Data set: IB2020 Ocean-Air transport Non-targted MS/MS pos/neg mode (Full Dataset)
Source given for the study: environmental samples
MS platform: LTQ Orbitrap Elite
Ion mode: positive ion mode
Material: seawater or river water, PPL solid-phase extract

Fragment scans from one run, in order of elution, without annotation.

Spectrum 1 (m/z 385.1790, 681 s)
strong (>30%): 385.1801
medium (5-30%): 385.1353 385.2911
weak (<5%): 384.0007 384.1366 384.3267 384.4187 385.2505

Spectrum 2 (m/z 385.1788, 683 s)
strong (>30%): 385.1338 385.1804
medium (5-30%): 384.1369 385.2910
weak (<5%): 383.9984 384.2849 384.3273 384.4180

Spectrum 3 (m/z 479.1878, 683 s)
strong (>30%): 246.0909 260.1065 261.1141 274.1220 451.1646 456.1703 474.1814
medium (5-30%): 183.0623 191.0356 232.0753 247.0984 275.1298 316.1693 325.0398 327.0557 339.0547 395.1185 479.1844

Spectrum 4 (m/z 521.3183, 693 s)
strong (>30%): 451.2388 521.3121
medium (5-30%): 225.1094 381.1608
weak (<5%): 375.2078 406.2182 489.2246

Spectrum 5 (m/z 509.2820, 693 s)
strong (>30%): 369.1241 439.2022 509.2816
medium (5-30%): 71.0840
weak (<5%): 119.0833

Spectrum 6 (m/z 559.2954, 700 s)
strong (>30%): 559.2939

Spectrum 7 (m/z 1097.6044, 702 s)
strong (>30%): 559.2922 560.2960 561.2993
weak (<5%): 115.9107 127.1233 153.0012 156.0452 191.1605 193.8546 396.9132 414.4359 722.9548 742.1586 945.5117 1000.8218

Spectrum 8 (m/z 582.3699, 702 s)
strong (>30%): 76.0991 146.0712 164.8029 167.8027 172.9249 227.1310 249.0871 249.7443 311.7644 341.9642 345.4001 448.9893 467.2296 468.2550 531.9856

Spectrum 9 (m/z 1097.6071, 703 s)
strong (>30%): 559.2928 560.2961 561.2997
weak (<5%): 735.3809

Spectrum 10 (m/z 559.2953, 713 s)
strong (>30%): 559.2937
medium (5-30%): 559.4129

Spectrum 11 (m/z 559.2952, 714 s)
strong (>30%): 559.2935
medium (5-30%): 559.4140

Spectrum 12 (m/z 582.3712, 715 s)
strong (>30%): 467.2333 537.3114
medium (5-30%): 397.1554
weak (<5%): 327.0756 551.3263

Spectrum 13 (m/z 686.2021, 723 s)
strong (>30%): 91.0570 239.0944 359.0276 360.0281 361.0256
medium (5-30%): 149.0443 167.0551 221.0838 225.0425 240.0953 241.0910 299.0607 301.0587 355.0692 356.0693 357.0677 420.9921 431.0858

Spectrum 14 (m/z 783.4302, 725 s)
strong (>30%): 555.2192 783.4268
medium (5-30%): 270.9851 273.1793 329.0268 556.2223
weak (<5%): 288.9954 557.2197

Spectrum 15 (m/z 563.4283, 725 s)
strong (>30%): 563.4273
medium (5-30%): 311.1458
weak (<5%): 312.1487

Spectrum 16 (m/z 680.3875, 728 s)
strong (>30%): 483.2618 680.3840
medium (5-30%): 311.2942
weak (<5%): 60.9771 103.1203 236.1096 283.2621 307.2625 309.2761 323.2574 325.2722 413.1838 496.2615 512.2604 550.3127 557.8198 568.3175 606.3712

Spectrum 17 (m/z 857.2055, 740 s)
strong (>30%): 857.2047
medium (5-30%): 71.0529 80.9836 195.8136 218.2183 301.3115 385.2187 424.3485 429.6980 556.5539 835.7852
weak (<5%): 60.9067

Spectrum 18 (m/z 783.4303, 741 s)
strong (>30%): 555.2194 783.4271
medium (5-30%): 270.9852 273.1796 329.0272 556.2225
weak (<5%): 288.9965 557.2194

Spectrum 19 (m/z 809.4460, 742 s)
strong (>30%): 555.2191 581.2343 809.4409
medium (5-30%): 270.9850 273.1793 299.1949 329.0267
weak (<5%): 288.9931 556.2200 582.2340

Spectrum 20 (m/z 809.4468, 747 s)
strong (>30%): 555.2193 581.2344 809.4402
medium (5-30%): 270.9857 273.1785 299.1956 329.0258
weak (<5%): 160.0579 288.9978 338.2798 394.7210 470.5645 556.2192

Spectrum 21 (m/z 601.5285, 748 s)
strong (>30%): 601.5267
weak (<5%): 71.0851 89.0593 124.0376 133.0852 151.2002 211.9945 225.1845 228.0548 229.0017 264.1920 319.2223 433.2569 439.0208 486.3601 527.3737 545.3776 569.4928

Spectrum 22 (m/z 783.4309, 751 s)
strong (>30%): 555.2193 783.4265
medium (5-30%): 270.9851 273.1796 329.0265 556.2224
weak (<5%): 288.9960

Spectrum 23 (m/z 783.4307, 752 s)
strong (>30%): 555.2202 783.4280
medium (5-30%): 270.9856 273.1801 329.0272 556.2234
weak (<5%): 288.9952

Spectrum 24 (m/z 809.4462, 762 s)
strong (>30%): 555.2193 581.2350 809.4420
medium (5-30%): 270.9850 273.1796 299.1952 329.0270 556.2221
weak (<5%): 230.9938 288.9969 453.2785 479.2964 582.2327

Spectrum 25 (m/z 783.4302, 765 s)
strong (>30%): 555.2192 783.4265
medium (5-30%): 270.9851 273.1793 329.0266 556.2225
weak (<5%): 288.9972

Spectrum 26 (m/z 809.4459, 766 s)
strong (>30%): 555.2198 581.2350 809.4428
medium (5-30%): 270.9853 273.1805 299.1959 329.0267 556.2156
weak (<5%): 230.9915 288.9955 582.2312 653.6030

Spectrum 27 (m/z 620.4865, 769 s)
strong (>30%): 362.2657 620.4888
medium (5-30%): 334.2362 348.2509 562.4427
weak (<5%): 53.9123 54.9549 58.9547 70.8775 80.0621 91.1035 98.0800 124.8719 145.9731 217.1287 224.2077 259.9178 365.0429

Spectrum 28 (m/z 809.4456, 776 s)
strong (>30%): 555.2191 581.2349 809.4400
medium (5-30%): 270.9852 273.1786 299.1969 329.0274
weak (<5%): 110.0063 201.1113 288.9948 405.8120 441.9451 485.5065 506.8245 538.0125 581.1558 619.1134 684.9909

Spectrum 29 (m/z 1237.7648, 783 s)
strong (>30%): 629.3707 630.3750 631.3774

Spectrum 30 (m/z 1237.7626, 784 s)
strong (>30%): 629.3713 630.3746 631.3781
weak (<5%): 367.8260 521.2556

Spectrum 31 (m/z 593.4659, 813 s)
strong (>30%): 593.4652
medium (5-30%): 340.1806 533.2519
weak (<5%): 155.8940 221.1567 242.8696 267.7489 333.8818 334.2396 339.1766 341.1815 352.2513 353.2533 405.2263 450.3354 496.1578 501.9823 534.2556

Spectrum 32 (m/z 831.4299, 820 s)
strong (>30%): 555.2191 603.2183 831.4266
medium (5-30%): 270.9848 273.1780 321.1783 329.0262
weak (<5%): 230.9920 288.9967 346.0773 512.0970 556.2172

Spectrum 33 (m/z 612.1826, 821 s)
strong (>30%): 91.0569 239.0944 299.0608 301.0587 355.0690 356.0696 357.0670
medium (5-30%): 167.0549 221.0838 240.0951 241.0915 283.2626 284.2654 285.0089 287.0084 300.0615 375.0779 420.9921

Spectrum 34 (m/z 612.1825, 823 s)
strong (>30%): 91.0568 239.0942 299.0606 301.0582 355.0688 356.0692 357.0668
medium (5-30%): 149.0443 167.0548 240.0950 241.0912 283.2621 284.2657 285.0084 287.0084 300.0614 375.0772 420.9918

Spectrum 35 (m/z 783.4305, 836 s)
strong (>30%): 555.2199 783.4282
medium (5-30%): 270.9855 273.1796 556.2232 557.2209
weak (<5%): 288.9958 329.0270 453.2821

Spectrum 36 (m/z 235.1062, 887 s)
strong (>30%): 151.0387 235.1065
medium (5-30%): 111.0532
weak (<5%): 133.1011 147.0811 161.0968 175.0741 175.1121 179.0700 179.1073 189.0912 189.1273 193.0853 193.1230 203.1070 207.1381 217.0856 217.1230

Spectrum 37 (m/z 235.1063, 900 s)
strong (>30%): 151.0385 235.1050
medium (5-30%): 111.0531
weak (<5%): 95.0610 131.9738 151.0744 161.0957 161.1315 175.0750 175.1111 179.1063 189.0903 189.1265 193.1213 207.1008 217.0849 217.1212 217.1580

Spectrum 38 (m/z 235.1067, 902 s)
strong (>30%): 151.0387 235.1052
medium (5-30%): 111.0533
weak (<5%): 147.0799 151.0754 161.0957 161.1320 175.0750 175.1125 179.1063 189.1268 193.0851 193.1220 203.0698 207.1378 217.0838 217.1212 217.1585

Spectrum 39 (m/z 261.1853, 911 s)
strong (>30%): 261.1842
weak (<5%): 112.0966 154.1928 159.1166 173.0965 173.1318 201.0911 201.1261 202.0835 204.0583 205.1220 215.1074 219.1375 219.1755 233.1185 243.1017 244.1169
